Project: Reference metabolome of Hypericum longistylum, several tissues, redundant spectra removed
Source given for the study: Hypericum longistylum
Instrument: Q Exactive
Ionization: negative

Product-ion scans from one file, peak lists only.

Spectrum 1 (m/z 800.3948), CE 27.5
61.9883:999

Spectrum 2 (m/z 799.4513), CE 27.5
209.1184:999 293.2122:393 253.0929:115 227.1290:102 210.1218:66 61.9884:57 83.0503:43 294.2158:42 275.2016:39 235.0822:37 445.2080:36 163.1130:34 59.0138:32 71.0139:28 195.1390:27 223.1338:24 101.0245:23 89.0246:21 211.1338:20

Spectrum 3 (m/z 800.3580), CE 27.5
61.9883:999

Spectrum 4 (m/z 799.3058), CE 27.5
261.0402:999 243.0297:393 393.0828:288 199.0401:110 175.0402:81 262.0435:79 217.0507:48 151.0038:43 173.0609:34 244.0331:34 394.0861:33 151.0403:27 125.0246:26 107.0140:22 131.0506:22 461.1663:22 177.0194:21

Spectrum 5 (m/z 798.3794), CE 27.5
61.9883:999

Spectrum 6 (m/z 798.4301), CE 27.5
61.9883:999

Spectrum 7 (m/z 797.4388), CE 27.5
80.9652:999 797.4387:923 225.0075:317 94.9809:215 164.9864:175 79.9574:153 71.0139:97 148.9916:91 152.9865:81 78.9860:76 134.9761:64 106.9810:48 122.9759:48 87.0088:41 206.9969:41 125.0247:40 85.0296:39 541.1959:38 101.0246:33 73.0296:23 255.2329:23 537.2734:22 136.9915:20

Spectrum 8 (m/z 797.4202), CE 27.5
209.1184:999 227.1289:142 88.9882:71 210.1218:65 445.2076:55 61.9883:53 253.0927:40 83.0502:37 72.9930:33 163.1129:27 165.1284:21

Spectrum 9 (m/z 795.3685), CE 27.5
88.9882:999 60.9931:172 89.0245:57 209.1184:30

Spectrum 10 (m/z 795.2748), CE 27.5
447.0935:999 300.0277:594 301.0350:447 271.0246:269 255.0298:142 448.0970:136 151.0040:93 178.9989:58 302.0388:45 243.0301:43 347.1148:35 272.0305:27 107.0141:24 163.0041:23

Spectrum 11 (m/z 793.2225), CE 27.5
301.0355:999 421.0778:392 273.0403:316 401.1819:184 331.0460:174 165.0923:163 271.0249:153 371.1348:112 302.0389:96 258.0169:77 285.0406:62 391.0671:62 422.0809:50 259.0247:48 272.0317:45 59.0139:30 259.1188:29 274.0441:28 71.0139:27 313.0356:25 101.0245:23 125.0247:23 229.0507:21 149.0248:20 332.0495:20 402.1857:20

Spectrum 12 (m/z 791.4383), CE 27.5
61.9884:999 209.1184:711 78.9591:630 277.2177:540 152.9961:402 791.4335:275 71.0575:241 293.2121:121 227.1281:107 599.7034:101 360.1553:93 278.2228:78 96.9694:77 220.1282:76 371.6712:71 90.0576:63

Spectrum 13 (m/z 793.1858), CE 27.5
421.0778:999 301.0354:690 331.0458:476 258.0168:222 271.0246:159 259.0241:136 422.0812:118 273.0402:113 259.1182:80 421.1709:80 272.0314:78 313.0354:72 302.0387:60 371.0976:57 75.0089:51 285.0401:46 332.0490:44 139.0403:40 121.0297:39 124.0166:39 165.0924:29 261.0394:29 151.0037:22 249.0620:21 343.0453:21

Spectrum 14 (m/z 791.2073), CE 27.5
433.0756:999 300.0275:799 271.0248:350 301.0345:283 255.0297:175 434.0792:122 227.0715:111 195.0665:92 151.0039:72 243.0299:63 237.0768:35 272.0293:35 357.1188:34 178.9987:33 125.0249:27 271.0592:23 163.0041:22 185.0611:21 227.0378:20

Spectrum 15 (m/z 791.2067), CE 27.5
391.0671:999 301.0355:562 331.0459:391 193.0871:304 258.0168:258 399.1298:254 123.0454:221 259.0242:197 271.0244:121 392.0703:106 272.0319:85 273.0398:61 191.0562:60 302.0388:50 313.0356:43 332.0498:38 285.0407:31 400.1334:30 81.0346:29 125.0247:26

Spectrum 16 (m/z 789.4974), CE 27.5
429.2647:999 221.0820:603 359.2229:518 443.2805:342 235.0976:284 345.2075:184 430.2684:158 222.0889:145 151.0404:71 360.2278:64 236.1046:53 180.0427:52 111.0453:45 233.0821:45 444.2830:45 207.0661:42 275.1650:27 249.1132:26 346.2115:26 203.0717:25 247.0977:23 315.2338:23 125.0612:22

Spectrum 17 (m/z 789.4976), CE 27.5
443.2803:999 235.0976:565 345.2073:521 444.2837:161 221.0820:147 236.1045:134 249.1132:98 429.2646:97 346.2103:63 151.0403:59 180.0431:47 359.2231:47 222.0891:34 125.0612:30 233.0817:26 247.0974:22 111.0453:21 219.0665:20

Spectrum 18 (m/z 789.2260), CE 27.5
163.0403:999 119.0504:444 337.0930:428 191.0563:238 338.0963:48 164.0437:47 173.0457:43 93.0348:28 289.0724:28 111.0454:22 120.0537:21 155.0350:21

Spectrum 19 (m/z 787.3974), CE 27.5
61.9883:999 80.9652:116 787.3961:116 225.0074:31 94.9810:26 164.9866:21

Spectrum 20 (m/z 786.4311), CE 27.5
61.9883:999

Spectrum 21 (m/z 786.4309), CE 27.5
61.9883:999

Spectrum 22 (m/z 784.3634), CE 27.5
61.9883:999

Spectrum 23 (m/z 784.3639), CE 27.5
61.9883:999

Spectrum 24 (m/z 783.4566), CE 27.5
209.1184:999 277.2172:469 227.1289:111 253.0929:73 210.1218:70 278.2208:48 83.0503:41 59.0138:31 163.1131:30 445.2087:24 165.1286:23 71.0138:21

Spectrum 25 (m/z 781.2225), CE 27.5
301.0354:999 477.0674:763 151.0039:292 178.9988:151 478.0703:89 302.0393:83 107.0140:75 121.0298:60 255.0299:60 303.1444:59 163.0039:45 65.0032:34 109.0297:34 59.0137:31 245.0454:31 283.0248:30 71.0139:27 273.0404:27 83.0139:26 169.0139:26 85.0295:25 300.0271:24 229.0498:20

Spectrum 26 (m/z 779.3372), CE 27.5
88.9881:999 60.9931:166

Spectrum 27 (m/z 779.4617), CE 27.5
277.2172:999 223.1340:768 59.0138:212 61.9883:179 278.2209:118 253.0930:91 235.0825:85 205.1234:71 459.2237:69 224.1375:55 195.1398:52 78.9591:51 71.0138:38 441.2129:35 255.2329:32 80.9652:29 101.0244:27 719.4424:27 89.0245:24 241.0117:23 513.3055:21 167.1083:20

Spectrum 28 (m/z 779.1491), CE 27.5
259.0246:999 260.0279:72 215.0350:52

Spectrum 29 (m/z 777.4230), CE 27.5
277.2173:999 61.9883:588 209.1186:555 227.1291:450 777.4191:305 201.1138:274 723.4338:246 78.9593:195 253.0934:163 463.2180:145 278.2210:124 199.1333:109 235.0821:90 225.1133:77 513.3077:75 152.9960:72 445.2063:67 697.4197:66 724.4342:64 207.1035:58 71.0138:48 365.9380:44 373.1968:43 160.0761:40 273.0428:39 59.0138:38 373.3472:38 110.0416:33

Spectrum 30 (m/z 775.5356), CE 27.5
61.9883:999

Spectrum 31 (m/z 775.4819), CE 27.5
61.9883:999 429.2646:694 221.0820:410 345.2073:367 222.0893:108 430.2680:104 346.2107:44 151.0404:28 111.0452:26 233.0815:25 207.0665:24 235.0978:21

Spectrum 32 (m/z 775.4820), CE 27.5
429.2646:999 221.0820:577 345.2072:490 430.2680:159 222.0888:139 235.0974:74 346.2105:56 151.0403:42 111.0454:38 207.0664:34 233.0822:30 180.0428:24 219.0658:21

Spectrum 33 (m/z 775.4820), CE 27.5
429.2646:999 221.0819:622 345.2072:507 222.0889:161 430.2680:155 346.2107:65 151.0403:43 235.0975:42 111.0453:38 233.0816:33 207.0665:31 219.0662:25 203.0717:24 208.0742:22 180.0428:21

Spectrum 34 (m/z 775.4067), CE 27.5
209.1185:999 293.2120:555 775.4072:406 227.1291:206 253.0931:149 61.9882:139 445.2090:104 210.1228:77 294.2152:75 235.0824:66 171.1027:62 71.0137:49 201.1133:39 78.9592:29 295.2271:27 275.2020:23 101.0246:21 59.0136:20 83.0504:20 165.1288:20 463.2148:20

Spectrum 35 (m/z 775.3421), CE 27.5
165.0922:999 371.1349:885 372.1381:93 191.0561:83 191.0718:75 166.0957:59 123.0818:57 121.1025:38 192.0596:29 209.0822:26

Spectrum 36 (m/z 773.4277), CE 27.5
375.2178:999 357.2073:133 376.2211:120 773.4265:105 197.0821:88 245.1185:53 288.1370:48 195.0665:44 125.0608:38 61.9883:37 289.1441:36 99.0817:33 238.0851:28 263.1286:26 209.0459:24 249.1498:22 358.2105:20

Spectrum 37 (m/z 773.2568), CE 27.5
191.0563:999 337.0929:164 353.0879:134 93.0347:101 419.1556:88 173.0457:62 257.1031:62 85.0296:48 192.0597:40 163.0402:33 119.0504:31 87.0089:23 213.1133:22 261.0400:20

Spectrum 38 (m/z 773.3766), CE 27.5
209.1184:999 227.1290:365 773.3747:354 61.9883:322 327.2178:226 96.9603:129 445.2088:112 253.0925:105 210.1219:73 183.1392:72 71.0139:65 137.0247:57 116.9288:54 171.1028:50 125.0247:49 637.3245:48 96.9699:46 673.3430:44 235.0820:43 80.9653:41 463.2176:40 59.0139:34 165.0187:33 85.0298:32 101.0248:31 78.9590:30 163.1128:30 199.1332:30 89.0245:29 300.0281:29 83.0503:26 229.1446:26 114.9340:25 165.1287:25 446.2118:25 207.1034:24

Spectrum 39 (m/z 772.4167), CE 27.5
61.9883:999 116.9287:20

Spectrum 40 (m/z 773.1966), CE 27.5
191.0563:999 337.0929:287 85.0296:53 192.0597:42 93.0347:30 338.0962:29 163.0403:20
